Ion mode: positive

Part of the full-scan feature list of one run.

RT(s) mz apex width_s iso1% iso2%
489 666.474 6.8e3 5 - -
489 465.233 6.8e3 4 20 -
489 725.830 6.8e3 2 - -
489 283.261 6.5e3 3 - -
489 836.659 4.7e3 3 49 -
489 608.466 4.6e3 10 45 -
489 463.203 4.5e3 4 - -
489 670.419 4.3e3 16 - -
489 656.464 4.1e3 3 49 -
489 780.832 4.1e3 2 - -
489 793.560 4.0e3 4 - -
489 441.297 4.0e3 8 - -
489 859.611 3.8e3 5 - -
489 874.554 3.6e3 3 - -
489 900.565 3.6e3 6 44 -
489 711.404 3.6e3 2 38 -
489 380.208 2.1e4 4 22 40
489 730.531 9.6e3 8 - -
489 337.104 6.8e3 31 - -
489 803.522 4.4e3 3 - -
489 820.517 4.1e3 6 40 -
489 557.219 3.7e3 7 - -
490 651.565 1.1e4 3 43 13
490 378.209 6.9e3 4 31 -
490 494.317 1.1e4 32 16 -
491 220.023 4.9e3 5 - -
491 292.113 3.8e3 11 - -
491 365.301 7.5e3 3 24 -
491 236.070 7.4e3 32 - -
491 719.627 4.6e3 4 52 -
492 623.452 4.6e3 3 69 -
492 612.438 4.2e3 5 - -
492 194.153 1.9e4 130 - -
492 354.285 7.9e3 43 - -
492 590.455 6.0e3 3 - -
492 746.578 5.3e3 3 - -
492 218.148 3.9e3 4 - -
493 383.204 1.5e4 24 - -
493 701.557 1.3e4 9 44 -
493 516.391 4.4e3 5 - -
493 730.537 9.0e3 14 - -
493 601.438 4.5e3 3 65 -
493 811.606 9.0e3 3 - -
493 357.137 8.3e3 77 - -
493 220.023 5.3e3 3 - -
493 280.098 4.5e3 4 - -
494 421.232 4.5e3 23 - -
494 451.317 2.4e4 3 23 4
494 359.238 8.0e3 15 - -
494 579.426 5.8e3 3 60 -
494 496.376 4.0e3 2 - -
494 494.565 1.2e4 4 33 -
494 768.569 6.5e3 10 - -
495 746.594 5.2e3 2 - -
495 557.415 5.2e3 2 65 -
495 559.890 3.7e3 3 - -
496 218.151 3.7e3 2 - -
497 229.139 1.1e4 6 - -
497 535.398 6.5e3 3 19 -
497 537.877 4.1e3 3 - -
497 568.565 3.8e3 5 - -
497 220.026 5.1e3 4 - -
497 762.587 5.9e3 3 - -
497 162.102 4.7e3 84 - -
497 610.576 6.6e3 4 39 -
497 319.299 5.5e3 3 24 -
497 515.867 3.6e3 3 - -
498 236.073 7.2e3 6 - -
498 516.385 5.9e3 25 - -
498 399.250 4.4e3 26 - -
498 513.387 4.3e3 3 67 -
498 230.141 3.7e3 10 - -
498 568.428 8.8e3 4 41 -
498 218.148 3.7e3 6 - -
498 384.310 3.7e3 25 - -
499 149.082 5.9e3 52 - -
499 491.375 3.8e3 3 - -
500 472.363 7.9e3 25 - -
501 229.142 1.0e4 3 - -
501 372.292 9.5e3 4 22 -
502 867.541 4.0e3 15 - -
502 230.144 3.7e3 3 - -
502 665.462 5.9e3 4 - -
502 805.560 4.1e3 2 - -
502 746.594 3.8e3 8 - -
502 341.303 1.0e4 3 21 -
502 312.091 6.9e3 3 - -
503 425.214 1.4e4 54 25 -
503 633.150 9.1e3 3 59 49
503 371.099 4.9e3 3 - -
503 355.067 4.4e3 2 36 -
506 163.097 4.4e3 46 - -
506 299.140 3.9e3 3 - -
506 522.597 1.6e4 4 37 -
506 820.609 3.6e3 4 50 -
507 757.553 3.7e3 15 - -
507 665.462 6.6e3 15 - -
507 685.434 1.3e4 14 43 11
507 776.582 6.7e3 3 - -
508 708.507 2.7e4 13 44 11
